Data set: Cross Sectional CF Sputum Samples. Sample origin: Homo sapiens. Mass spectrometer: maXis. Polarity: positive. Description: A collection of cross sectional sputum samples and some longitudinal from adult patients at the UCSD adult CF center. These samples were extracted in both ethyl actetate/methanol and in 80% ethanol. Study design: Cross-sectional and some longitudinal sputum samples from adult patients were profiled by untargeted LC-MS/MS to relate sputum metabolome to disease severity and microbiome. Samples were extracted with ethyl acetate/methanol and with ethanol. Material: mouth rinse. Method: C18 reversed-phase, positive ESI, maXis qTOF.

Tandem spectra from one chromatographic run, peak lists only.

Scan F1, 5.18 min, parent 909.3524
271.231 : 6
283.000 : 7
353.121 : 4
371.775 : 5
411.800 : 4
415.205 : 4
416.270 : 4
437.129 : 5
437.184 : 100
438.187 : 37
439.199 : 9
471.162 : 8
490.137 : 4
491.121 : 9
495.152 : 18
496.148 : 6
497.142 : 16
498.160 : 5
499.160 : 9
502.321 : 5
520.206 : 5
628.528 : 6

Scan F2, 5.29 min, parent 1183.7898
292.094 : 10
357.134 : 10
360.957 : 11
437.181 : 21
438.182 : 26
462.235 : 12
623.114 : 12
691.618 : 12
700.061 : 10
734.566 : 13
766.552 : 12
768.587 : 100
769.586 : 53
769.875 : 13
770.096 : 10
770.586 : 26
772.536 : 11
774.539 : 10
808.602 : 11
982.354 : 10
1045.397 : 10
1180.176 : 11

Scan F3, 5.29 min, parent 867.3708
146.951 : 10
149.108 : 11
184.048 : 23
261.121 : 9
337.916 : 9
367.216 : 14
418.935 : 9
437.190 : 23
448.996 : 11
451.059 : 11
451.203 : 45
452.136 : 10
452.201 : 27
453.158 : 100
454.165 : 14
455.159 : 13
457.010 : 9
575.499 : 10
604.525 : 28
606.548 : 9
636.268 : 9
864.650 : 10

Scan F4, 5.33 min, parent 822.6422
119.054 : 6
134.973 : 6
139.950 : 7
140.015 : 7
184.050 : 100
307.289 : 9
316.309 : 7
317.311 : 6
345.959 : 6
387.963 : 7
389.307 : 8
409.274 : 7
411.236 : 7
437.183 : 20
440.194 : 9
441.100 : 7
473.136 : 8
473.237 : 8
525.707 : 7
768.569 : 7
771.178 : 7
822.632 : 19

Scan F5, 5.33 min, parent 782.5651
86.056 : 6
134.973 : 9
139.149 : 7
183.967 : 5
184.050 : 100
185.055 : 8
189.036 : 6
283.083 : 5
292.094 : 5
361.270 : 10
367.141 : 7
367.231 : 12
390.304 : 6
437.185 : 37
466.257 : 5
526.321 : 5
599.492 : 8
629.158 : 7
639.565 : 6
723.503 : 11
725.492 : 10
782.567 : 9

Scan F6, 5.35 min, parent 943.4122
135.053 : 10
239.945 : 10
337.218 : 10
366.150 : 9
387.982 : 10
395.023 : 10
437.189 : 70
438.198 : 17
451.162 : 11
453.418 : 9
454.316 : 10
473.141 : 100
474.145 : 29
474.250 : 12
529.204 : 24
530.206 : 32
531.229 : 14
563.157 : 9
604.613 : 11
709.512 : 10
710.519 : 11
802.560 : 10

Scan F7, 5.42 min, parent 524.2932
124.910 : 13
125.066 : 21
139.083 : 29
172.994 : 15
184.047 : 20
185.966 : 14
228.899 : 12
254.974 : 16
265.234 : 13
305.350 : 12
331.117 : 23
331.203 : 15
339.018 : 12
339.279 : 100
341.874 : 13
352.994 : 15
377.076 : 11
451.150 : 12
463.206 : 20
522.294 : 13
522.595 : 36
522.757 : 12

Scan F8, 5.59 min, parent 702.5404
84.068 : 5
97.030 : 8
135.086 : 5
137.101 : 5
149.103 : 11
159.023 : 5
184.055 : 10
264.250 : 7
265.239 : 12
266.267 : 16
267.272 : 7
280.253 : 15
337.263 : 17
338.270 : 7
339.277 : 100
340.280 : 24
341.281 : 9
364.250 : 20
365.252 : 7
561.518 : 7
562.218 : 5
563.530 : 7

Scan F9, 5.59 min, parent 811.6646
97.063 : 4
104.074 : 4
104.877 : 3
125.099 : 3
146.955 : 13
184.051 : 100
184.080 : 8
185.054 : 11
186.053 : 4
186.081 : 3
207.976 : 8
264.255 : 4
341.290 : 4
606.542 : 4
627.529 : 9
628.535 : 7
629.556 : 6
751.534 : 4
756.547 : 8
763.803 : 4
808.574 : 4
811.672 : 7

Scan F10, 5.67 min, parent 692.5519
114.063 : 10
123.051 : 13
161.963 : 12
184.049 : 100
185.055 : 30
258.110 : 10
289.108 : 12
301.713 : 16
303.989 : 15
313.255 : 10
316.026 : 11
326.976 : 13
341.150 : 11
363.920 : 13
411.207 : 14
421.163 : 13
424.343 : 13
427.165 : 15
437.196 : 11
479.036 : 14
492.275 : 12
689.152 : 12

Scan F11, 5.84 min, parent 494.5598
116.978 : 11
119.073 : 11
126.988 : 9
133.053 : 8
157.071 : 10
188.975 : 9
214.051 : 10
216.241 : 9
216.940 : 10
233.057 : 8
234.002 : 7
242.257 : 11
243.005 : 15
243.037 : 9
344.205 : 7
461.321 : 7
478.324 : 10
479.185 : 7
491.526 : 8
491.707 : 8
492.382 : 10
494.560 : 100

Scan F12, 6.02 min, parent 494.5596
154.913 : 6
181.829 : 5
184.047 : 6
197.163 : 4
219.022 : 5
241.197 : 3
242.267 : 9
268.279 : 6
270.289 : 5
293.142 : 4
327.193 : 4
371.120 : 4
410.120 : 6
437.175 : 5
438.186 : 4
447.279 : 5
481.328 : 6
485.043 : 6
489.699 : 3
491.456 : 3
492.227 : 5
494.560 : 100

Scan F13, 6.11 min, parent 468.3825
89.022 : 25
133.059 : 13
140.046 : 8
141.133 : 13
177.006 : 10
198.128 : 10
207.010 : 9
213.063 : 9
214.974 : 8
219.104 : 11
226.227 : 8
242.232 : 12
242.266 : 9
243.031 : 9
246.990 : 9
271.906 : 10
283.163 : 11
320.901 : 8
339.226 : 13
413.221 : 8
466.403 : 10
466.528 : 100

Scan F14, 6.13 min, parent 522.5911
150.976 : 6
184.051 : 5
185.190 : 4
194.928 : 4
213.182 : 4
230.230 : 4
233.123 : 4
270.262 : 9
270.297 : 9
270.335 : 4
277.180 : 4
284.281 : 4
331.026 : 3
360.364 : 4
404.043 : 4
408.365 : 6
432.301 : 4
435.149 : 5
436.041 : 4
518.634 : 4
519.880 : 3
522.591 : 100

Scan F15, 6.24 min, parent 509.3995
88.038 : 76
89.026 : 52
117.040 : 64
129.063 : 60
133.058 : 100
178.089 : 64
181.028 : 82
219.160 : 41
219.947 : 59
222.211 : 49
239.120 : 52
258.286 : 71
270.289 : 67
271.287 : 86
306.129 : 37
314.234 : 37
327.185 : 56
333.120 : 51
418.817 : 53
421.409 : 55
457.143 : 59
507.472 : 82

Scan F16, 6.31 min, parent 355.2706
105.038 : 9
109.064 : 9
132.075 : 14
134.098 : 6
148.059 : 6
158.996 : 11
173.055 : 11
190.095 : 9
223.113 : 9
233.196 : 10
250.124 : 8
254.127 : 9
255.104 : 14
266.261 : 10
278.124 : 10
282.273 : 10
284.178 : 7
353.346 : 6
355.273 : 100

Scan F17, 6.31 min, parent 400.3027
78.058 : 14
91.017 : 18
122.051 : 18
124.081 : 15
150.064 : 17
173.050 : 15
184.053 : 28
196.087 : 14
207.053 : 21
212.029 : 16
217.083 : 21
225.083 : 22
231.103 : 20
256.112 : 18
279.100 : 22
296.285 : 14
311.288 : 25
317.135 : 15
334.337 : 15
344.043 : 14
380.387 : 20
400.303 : 100

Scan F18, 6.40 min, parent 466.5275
80.015 : 6
97.065 : 5
220.111 : 11
220.829 : 5
223.127 : 4
235.135 : 6
239.136 : 6
242.266 : 5
261.134 : 6
298.297 : 6
303.802 : 5
316.129 : 4
353.416 : 6
360.164 : 6
378.185 : 4
380.430 : 6
383.083 : 5
397.282 : 5
398.281 : 5
424.196 : 6
464.510 : 6
466.526 : 100

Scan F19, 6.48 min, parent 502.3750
126.863 : 5
133.071 : 4
150.067 : 5
165.042 : 4
188.891 : 5
196.859 : 4
204.046 : 6
233.087 : 4
233.136 : 4
259.115 : 4
305.148 : 9
310.289 : 4
381.250 : 5
406.220 : 4
413.744 : 4
422.724 : 4
427.261 : 4
459.117 : 5
485.262 : 5
500.751 : 4
500.855 : 4
502.375 : 100

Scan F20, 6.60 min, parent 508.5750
78.058 : 4
95.049 : 7
109.075 : 5
201.057 : 6
213.069 : 4
232.102 : 4
239.128 : 5
256.252 : 5
257.246 : 10
257.297 : 4
265.085 : 5
270.306 : 7
283.156 : 6
284.274 : 5
309.288 : 6
338.315 : 4
340.197 : 5
381.337 : 4
397.667 : 5
455.342 : 5
506.539 : 5
508.574 : 100

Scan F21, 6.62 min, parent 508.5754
86.062 : 6
88.036 : 4
89.018 : 6
103.028 : 5
133.062 : 5
134.073 : 5
186.187 : 4
234.909 : 4
242.295 : 5
254.274 : 5
256.249 : 8
257.252 : 4
258.290 : 4
284.277 : 7
286.186 : 4
300.127 : 4
330.044 : 4
387.224 : 4
436.806 : 4
492.462 : 4
505.330 : 4
508.577 : 100

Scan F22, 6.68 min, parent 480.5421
200.925 : 6
210.200 : 6
228.214 : 5
256.247 : 6
256.293 : 5
257.247 : 5
268.240 : 5
271.270 : 5
284.277 : 5
295.792 : 4
331.254 : 6
332.823 : 5
382.414 : 4
383.169 : 6
434.934 : 5
471.993 : 6
477.429 : 6
477.459 : 6
478.211 : 8
478.293 : 4
478.546 : 5
480.541 : 100

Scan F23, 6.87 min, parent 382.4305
89.024 : 7
100.921 : 3
107.014 : 10
124.968 : 7
150.069 : 7
158.162 : 6
183.080 : 5
186.193 : 8
233.096 : 11
242.263 : 6
254.231 : 5
255.133 : 5
324.319 : 5
380.333 : 4
382.430 : 100

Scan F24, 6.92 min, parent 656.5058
45.937 : 14
81.032 : 10
137.097 : 11
161.037 : 12
163.040 : 10
176.147 : 11
179.047 : 13
180.056 : 12
189.037 : 18
207.044 : 23
207.087 : 11
209.092 : 11
225.057 : 100
226.060 : 19
228.064 : 11
243.066 : 29
299.180 : 11
360.248 : 11
362.269 : 10
376.239 : 11
467.245 : 13
654.620 : 10

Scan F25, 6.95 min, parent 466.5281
105.124 : 4
133.058 : 4
142.129 : 5
229.248 : 4
231.131 : 5
240.243 : 5
241.169 : 4
242.264 : 4
243.243 : 4
243.286 : 3
246.110 : 4
262.789 : 3
284.325 : 3
349.411 : 4
350.155 : 4
374.291 : 4
382.384 : 3
401.327 : 3
431.863 : 4
449.726 : 4
464.525 : 4
466.528 : 100

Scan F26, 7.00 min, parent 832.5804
146.954 : 6
184.050 : 100
185.052 : 9
340.923 : 5
391.153 : 5
523.962 : 6
650.513 : 7
650.571 : 6
650.607 : 7
651.526 : 12
707.493 : 6
745.472 : 5
768.579 : 12
772.622 : 8
773.506 : 8
773.540 : 9
774.581 : 11
775.530 : 11
775.583 : 10
776.537 : 6
777.534 : 5
832.579 : 17

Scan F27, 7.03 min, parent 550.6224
89.024 : 14
105.038 : 10
189.101 : 12
210.171 : 12
218.140 : 11
228.223 : 12
256.242 : 10
265.259 : 10
276.215 : 11
282.267 : 11
296.244 : 11
309.383 : 10
311.267 : 10
329.203 : 11
380.388 : 14
418.870 : 11
456.369 : 10
508.547 : 10
534.557 : 14
547.562 : 11
548.386 : 21
550.622 : 100

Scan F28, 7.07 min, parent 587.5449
133.076 : 11
139.059 : 12
184.050 : 9
184.844 : 9
205.089 : 10
227.110 : 11
233.151 : 10
251.894 : 11
254.197 : 10
270.259 : 9
278.227 : 11
283.250 : 10
298.301 : 11
323.285 : 9
333.258 : 8
336.288 : 13
387.066 : 10
456.369 : 10
457.193 : 9
515.357 : 10
585.517 : 20
587.542 : 100

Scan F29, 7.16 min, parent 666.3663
87.005 : 10
129.042 : 11
216.131 : 16
271.193 : 13
272.212 : 11
279.098 : 23
377.081 : 14
399.057 : 11
433.151 : 11
454.126 : 11
495.258 : 32
509.184 : 29
510.186 : 11
537.571 : 10
551.322 : 31
565.246 : 23
621.309 : 100
622.313 : 51
623.302 : 14
644.286 : 10
645.297 : 24
663.451 : 16

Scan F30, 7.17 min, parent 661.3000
159.057 : 5
193.023 : 5
223.072 : 5
243.156 : 5
439.192 : 10
440.254 : 5
495.266 : 33
509.176 : 7
519.351 : 5
547.368 : 6
551.322 : 14
566.237 : 5
591.027 : 5
621.306 : 6
643.290 : 100
644.294 : 22
645.302 : 11
646.302 : 5
658.503 : 11
659.271 : 9
659.490 : 6
661.291 : 5

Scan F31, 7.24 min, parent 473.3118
147.089 : 6
173.011 : 6
249.050 : 43
250.054 : 8
305.116 : 68
306.121 : 12
361.182 : 100
362.186 : 19
363.193 : 5
417.247 : 14
418.252 : 5

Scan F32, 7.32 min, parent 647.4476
113.099 : 14
135.054 : 14
148.062 : 15
167.051 : 15
213.056 : 96
213.093 : 15
214.062 : 35
219.160 : 15
228.181 : 14
234.151 : 15
237.038 : 15
263.947 : 13
264.253 : 29
265.257 : 14
337.099 : 14
366.372 : 15
423.196 : 19
535.319 : 25
536.327 : 19
537.331 : 16
592.390 : 13
647.446 : 100

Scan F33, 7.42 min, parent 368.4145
85.063 : 10
109.033 : 10
162.969 : 8
184.080 : 6
189.087 : 13
229.046 : 11
254.263 : 7
261.163 : 8
270.266 : 10
277.067 : 12
304.215 : 11
305.708 : 10
310.110 : 11
310.183 : 9
324.311 : 8
324.354 : 8
329.141 : 7
338.194 : 10
349.206 : 9
352.341 : 9
366.186 : 9
368.413 : 100

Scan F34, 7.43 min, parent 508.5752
89.020 : 3
95.054 : 2
116.074 : 4
154.137 : 3
198.021 : 2
243.275 : 2
253.243 : 2
254.235 : 3
256.249 : 4
256.318 : 2
257.296 : 2
282.269 : 4
284.324 : 2
378.181 : 2
400.661 : 2
401.290 : 2
481.253 : 2
484.320 : 2
493.553 : 2
505.351 : 2
506.546 : 3
508.573 : 100

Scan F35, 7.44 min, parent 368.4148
46.944 : 7
97.067 : 10
103.973 : 8
113.046 : 9
140.006 : 7
161.056 : 8
166.096 : 9
176.039 : 6
201.097 : 5
213.092 : 6
226.080 : 9
231.136 : 6
254.117 : 7
310.075 : 9
310.709 : 9
322.142 : 6
324.303 : 6
325.318 : 6
335.072 : 7
352.341 : 6
366.120 : 4
368.415 : 100

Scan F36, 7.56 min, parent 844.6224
84.053 : 6
104.074 : 5
137.101 : 5
146.954 : 9
165.164 : 4
183.096 : 5
184.051 : 100
185.049 : 6
224.070 : 4
226.927 : 6
503.592 : 5
551.280 : 5
661.555 : 5
769.594 : 5
783.530 : 10
785.555 : 11
786.555 : 9
787.603 : 8
788.514 : 6
842.610 : 8
842.652 : 7
844.616 : 12

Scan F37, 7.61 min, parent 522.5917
95.048 : 4
150.984 : 3
184.052 : 3
187.862 : 2
204.992 : 3
256.258 : 4
270.271 : 4
270.301 : 9
271.317 : 3
338.995 : 2
360.285 : 2
383.325 : 3
385.297 : 2
386.656 : 2
405.883 : 2
414.277 : 3
415.386 : 2
427.721 : 2
466.489 : 3
491.588 : 3
520.578 : 6
522.592 : 100

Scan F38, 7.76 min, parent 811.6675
86.058 : 5
97.026 : 4
104.074 : 4
146.951 : 6
184.050 : 100
185.054 : 10
207.976 : 11
264.255 : 6
274.070 : 6
337.264 : 4
366.150 : 6
493.216 : 4
603.531 : 5
612.618 : 4
627.522 : 5
629.545 : 5
629.601 : 5
630.420 : 4
666.294 : 4
808.582 : 8
809.584 : 9
811.667 : 4
